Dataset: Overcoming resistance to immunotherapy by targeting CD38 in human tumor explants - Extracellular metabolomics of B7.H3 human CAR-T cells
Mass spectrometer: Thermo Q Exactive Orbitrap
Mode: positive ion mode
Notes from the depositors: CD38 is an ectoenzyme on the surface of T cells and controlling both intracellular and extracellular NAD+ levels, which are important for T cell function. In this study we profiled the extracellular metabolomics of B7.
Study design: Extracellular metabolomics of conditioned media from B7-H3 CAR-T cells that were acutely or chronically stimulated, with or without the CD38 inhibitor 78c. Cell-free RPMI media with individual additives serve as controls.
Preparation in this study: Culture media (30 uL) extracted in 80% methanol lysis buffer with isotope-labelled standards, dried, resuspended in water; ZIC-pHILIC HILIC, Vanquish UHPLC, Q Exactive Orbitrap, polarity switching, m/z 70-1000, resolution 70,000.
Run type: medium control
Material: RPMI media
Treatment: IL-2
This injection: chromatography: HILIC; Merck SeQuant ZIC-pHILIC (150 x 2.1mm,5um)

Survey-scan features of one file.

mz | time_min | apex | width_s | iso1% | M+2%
353.117 | 2.21 | 1.2e7 | 6 | 13 | 5
550.163 | 2.21 | 8.7e6 | 6 | 29 | -
256.175 | 2.21 | 8.2e6 | 6 | 9 | 4
240.123 | 2.21 | 6.8e6 | 7 | 12 | -
239.140 | 2.21 | 4.6e6 | 10 | 18 | -
325.122 | 2.21 | 3.9e6 | 7 | 17 | -
202.086 | 2.21 | 3.6e6 | 6 | - | -
454.111 | 2.23 | 1.0e7 | 8 | 21 | 7
171.113 | 2.27 | 4.7e6 | 208 | - | -
515.170 | 2.29 | 7.2e6 | 47 | - | -
184.061 | 2.29 | 5.9e6 | 16 | 9 | -
195.123 | 2.35 | 2.7e7 | 15 | 9 | -
239.066 | 2.35 | 5.5e6 | 26 | 12 | -
114.092 | 2.41 | 1.7e7 | 12 | 7 | -
178.086 | 2.43 | 1.2e7 | 21 | - | -
167.082 | 2.49 | 1.8e7 | 13 | 9 | -
104.071 | 2.51 | 5.6e6 | 23 | 5 | -
127.039 | 2.51 | 3.8e6 | 9 | 6 | -
181.026 | 2.53 | 9.2e6 | 11 | 6 | -
172.133 | 2.55 | 4.2e6 | 50 | - | -
151.097 | 2.56 | 1.2e7 | 5 | - | -
83.060 | 2.56 | 4.6e6 | 61 | - | -
168.123 | 2.66 | 5.2e6 | 14 | 7 | -
151.097 | 2.68 | 2.2e7 | 12 | 6 | 1
194.081 | 2.74 | 3.2e7 | 28 | 11 | -
211.108 | 2.76 | 3.2e6 | 16 | 9 | -
158.118 | 2.82 | 7.8e6 | 7 | - | -
155.082 | 2.84 | 3.4e6 | 9 | - | -
166.098 | 2.88 | 6.9e6 | 16 | 9 | 3
158.118 | 2.90 | 1.1e7 | 9 | 9 | -
288.087 | 2.92 | 4.1e6 | 17 | 16 | -
100.076 | 2.92 | 3.6e6 | 22 | 5 | -
155.082 | 2.93 | 5.4e6 | 13 | 8 | -
118.086 | 2.93 | 4.5e6 | 59 | - | -
180.066 | 2.99 | 3.1e6 | 21 | - | -
123.055 | 3.03 | 7.1e8 | 10 | 0 | -
124.059 | 3.03 | 4.8e7 | 12 | 3 | -
243.098 | 3.03 | 8.0e6 | 16 | 11 | 2
134.081 | 3.03 | 3.9e6 | 14 | 11 | -
160.061 | 3.07 | 5.6e6 | 7 | - | -
123.059 | 3.07 | 3.8e6 | 9 | 8 | 44
167.093 | 3.11 | 3.9e7 | 14 | 8 | -
425.138 | 3.11 | 6.6e6 | 23 | 23 | 4
190.050 | 3.11 | 5.2e6 | 20 | 12 | -
123.052 | 3.11 | 3.1e6 | 5 | - | -
246.170 | 3.13 | 8.6e6 | 23 | 14 | -
90.055 | 3.13 | 5.9e6 | 13 | 4 | -
263.096 | 3.15 | 5.6e6 | 17 | 12 | 4
97.040 | 3.15 | 5.0e6 | 7 | 7 | -
120.066 | 3.19 | 2.0e7 | 15 | 4 | -
192.087 | 3.20 | 9.4e6 | 13 | 7 | -
355.064 | 3.22 | 1.3e8 | 15 | 21 | 4
160.061 | 3.26 | 7.8e6 | 16 | - | -
204.123 | 3.42 | 3.1e6 | 25 | 10 | -
118.086 | 3.54 | 3.5e6 | 98 | - | -
185.092 | 3.56 | 2.7e7 | 13 | 8 | 1
222.097 | 3.56 | 4.0e6 | 12 | 9 | 3
242.114 | 3.56 | 3.3e6 | 25 | 12 | -
186.076 | 3.56 | 3.1e6 | 13 | 9 | -
170.081 | 3.59 | 1.8e8 | 5 | - | -
377.146 | 3.61 | 3.4e6 | 21 | 18 | -
200.056 | 3.65 | 1.0e7 | 12 | 9 | -
170.081 | 3.67 | 4.4e8 | 5 | - | -
113.071 | 3.67 | 9.4e6 | 12 | 6 | -
232.154 | 3.69 | 2.5e7 | 23 | 12 | 1
274.055 | 3.71 | 5.1e6 | 16 | 8 | -
199.080 | 3.71 | 4.6e6 | 15 | 7 | -
196.078 | 3.71 | 4.1e6 | 16 | 10 | -
151.062 | 3.71 | 3.3e6 | 20 | - | -
150.113 | 3.73 | 5.3e6 | 10 | 8 | 3
170.074 | 3.73 | 3.5e6 | 15 | - | -
152.071 | 3.75 | 6.8e7 | 15 | 9 | -
171.084 | 3.75 | 4.3e7 | 15 | 3 | 1
347.141 | 3.75 | 8.1e6 | 12 | 17 | 2
124.076 | 3.75 | 3.5e6 | 10 | 8 | -
170.075 | 3.75 | 3.2e6 | 12 | - | -
134.060 | 3.77 | 1.1e7 | 15 | - | -
308.094 | 3.79 | 5.1e6 | 9 | 12 | 2
150.113 | 3.81 | 5.7e6 | 9 | 7 | -
127.050 | 3.87 | 3.1e6 | 8 | - | -
150.076 | 3.90 | 4.5e6 | 37 | 7 | -
124.087 | 3.96 | 7.1e6 | 5 | 5 | -
83.060 | 3.96 | 3.6e6 | 52 | - | -
337.102 | 4.00 | 4.8e6 | 37 | - | -
402.127 | 4.02 | 4.2e6 | 36 | 17 | 9
335.106 | 4.06 | 1.2e8 | 37 | 17 | 2
252.108 | 4.12 | 1.2e7 | 17 | 10 | -
137.046 | 4.12 | 6.2e6 | 13 | 6 | -
251.078 | 4.12 | 5.3e6 | 15 | 10 | -
257.077 | 4.14 | 4.1e6 | 30 | 11 | -
83.060 | 4.16 | 3.5e6 | 14 | - | -
112.051 | 4.20 | 3.4e6 | 19 | 6 | -
180.087 | 4.22 | 1.7e7 | 29 | 6 | -
212.095 | 4.33 | 1.8e7 | 37 | 8 | 5
391.073 | 4.33 | 4.7e6 | 21 | - | -
126.066 | 4.33 | 3.9e6 | 15 | 7 | -
375.099 | 4.35 | 2.1e7 | 27 | 18 | 4
328.139 | 4.35 | 1.8e7 | 25 | - | -
112.039 | 4.35 | 9.6e6 | 7 | - | -
160.043 | 4.35 | 8.8e6 | 16 | - | -
172.061 | 4.39 | 1.5e7 | 25 | 8 | 1
143.082 | 4.39 | 1.1e7 | 15 | - | -
242.100 | 4.39 | 4.2e6 | 14 | 11 | -
220.118 | 4.41 | 6.7e7 | 17 | 10 | 1
290.123 | 4.41 | 2.6e7 | 15 | 13 | 2
705.226 | 4.41 | 4.4e6 | 12 | 37 | 14
310.129 | 4.45 | 1.0e7 | 24 | - | -
410.121 | 4.45 | 5.3e6 | 13 | - | -
115.087 | 4.47 | 3.7e6 | 12 | 6 | -
83.060 | 4.48 | 4.4e6 | 51 | - | -
138.066 | 4.50 | 4.8e6 | 41 | 9 | -
180.077 | 4.50 | 4.3e6 | 44 | - | -
466.176 | 4.52 | 2.8e7 | 22 | - | -
218.139 | 4.52 | 2.6e7 | 22 | 12 | 1
198.088 | 4.54 | 1.2e8 | 44 | 9 | -
117.085 | 4.54 | 2.7e7 | 6 | - | -
114.062 | 4.54 | 4.0e6 | 12 | - | -
358.154 | 4.54 | 3.6e6 | 20 | 18 | -
136.048 | 4.58 | 3.3e6 | 16 | - | -
115.070 | 4.60 | 4.4e7 | 17 | 2 | -
120.081 | 4.60 | 1.5e7 | 5 | - | -
115.063 | 4.60 | 1.2e7 | 12 | - | -
114.066 | 4.62 | 9.5e8 | 17 | 0 | -
227.125 | 4.62 | 6.2e7 | 13 | 10 | -
117.085 | 4.64 | 3.2e7 | 11 | 4 | 1
230.144 | 4.64 | 4.3e6 | 10 | - | -
114.063 | 4.68 | 5.0e6 | 7 | - | -
311.146 | 4.68 | 3.2e6 | 15 | - | -
114.062 | 4.70 | 6.0e6 | 15 | - | -
467.180 | 4.71 | 6.1e6 | 22 | - | -
118.065 | 4.73 | 5.1e6 | 6 | - | -
245.095 | 4.81 | 1.5e7 | 18 | 11 | -
355.122 | 4.81 | 6.7e6 | 26 | - | -
229.155 | 4.81 | 4.6e6 | 22 | - | -
120.076 | 4.81 | 3.1e6 | 13 | - | -
727.208 | 4.81 | 2.9e6 | 20 | - | -
118.065 | 4.83 | 1.6e7 | 13 | 9 | 9
160.043 | 4.83 | 1.1e7 | 25 | - | -
120.085 | 4.85 | 4.5e6 | 17 | - | -
86.060 | 4.85 | 4.2e6 | 13 | - | -
500.186 | 4.85 | 4.0e6 | 7 | - | -
107.049 | 4.85 | 3.9e6 | 17 | 11 | -
103.054 | 4.87 | 2.7e7 | 16 | 11 | -
149.060 | 4.87 | 8.8e6 | 15 | - | -
166.086 | 4.89 | 8.7e8 | 17 | 10 | -
120.081 | 4.89 | 5.9e8 | 17 | 9 | -
353.117 | 4.89 | 3.5e8 | 26 | 17 | 4
176.114 | 4.89 | 8.2e7 | 17 | - | -
129.105 | 4.89 | 4.6e7 | 15 | - | -
131.049 | 4.89 | 6.8e6 | 11 | 10 | -
410.175 | 4.89 | 4.9e6 | 16 | 25 | -
227.085 | 4.89 | 4.2e6 | 16 | - | -
167.084 | 4.89 | 3.6e6 | 16 | - | -
175.110 | 4.91 | 6.6e6 | 16 | - | -
391.073 | 4.91 | 4.3e6 | 26 | 28 | -
190.086 | 4.91 | 4.2e6 | 17 | - | -
128.101 | 4.91 | 3.5e6 | 15 | - | -
111.081 | 4.91 | 3.1e6 | 17 | - | -
144.081 | 4.93 | 6.4e6 | 17 | - | -
309.127 | 4.94 | 3.6e7 | 30 | - | -
120.084 | 4.94 | 3.0e6 | 18 | - | -
146.081 | 4.98 | 5.6e6 | 18 | - | -
114.067 | 5.08 | 8.6e6 | 8 | - | -
121.084 | 5.10 | 1.4e7 | 7 | - | -
171.077 | 5.10 | 5.3e6 | 39 | - | -
138.049 | 5.14 | 8.5e6 | 5 | - | -
302.125 | 5.17 | 8.0e6 | 12 | 17 | -
294.155 | 5.19 | 1.1e8 | 30 | 12 | 2
276.144 | 5.19 | 4.2e7 | 31 | 12 | -
158.118 | 5.19 | 2.7e7 | 14 | 8 | -
148.061 | 5.19 | 1.2e7 | 24 | - | -
140.107 | 5.19 | 3.9e6 | 14 | 9 | -
173.045 | 5.19 | 3.0e6 | 23 | 10 | -
112.051 | 5.21 | 1.8e7 | 14 | 6 | 4
141.066 | 5.21 | 8.7e6 | 23 | 7 | -
86.060 | 5.21 | 6.8e6 | 6 | 5 | -
120.066 | 5.21 | 3.0e6 | 25 | - | -
159.028 | 5.25 | 1.3e7 | 14 | 6 | -
86.097 | 5.25 | 8.7e6 | 3 | - | -
146.081 | 5.25 | 7.7e6 | 22 | - | -
138.043 | 5.25 | 4.4e6 | 8 | 6 | -
255.098 | 5.25 | 3.0e6 | 46 | - | -
137.046 | 5.27 | 3.2e8 | 15 | 6 | -
114.066 | 5.27 | 4.8e6 | 8 | - | -
202.071 | 5.29 | 1.2e7 | 14 | 11 | -
86.060 | 5.29 | 7.0e6 | 10 | 5 | -
104.071 | 5.29 | 2.9e6 | 27 | - | -
86.097 | 5.33 | 8.3e7 | 5 | 2 | -
173.092 | 5.33 | 9.6e6 | 15 | 8 | -
133.106 | 5.39 | 3.9e7 | 6 | 10 | -
268.141 | 5.39 | 1.9e7 | 14 | - | -
139.119 | 5.41 | 2.0e7 | 6 | - | -
87.100 | 5.42 | 1.1e7 | 5 | - | -
132.097 | 5.44 | 6.5e6 | 9 | - | -
209.092 | 5.44 | 5.5e6 | 18 | 15 | -
132.095 | 5.44 | 3.2e6 | 9 | - | -
86.097 | 5.48 | 2.2e8 | 7 | 6 | -
173.129 | 5.50 | 4.4e6 | 23 | 10 | -
132.102 | 5.52 | 1.0e9 | 21 | 7 | -
86.097 | 5.52 | 2.3e8 | 20 | 6 | -
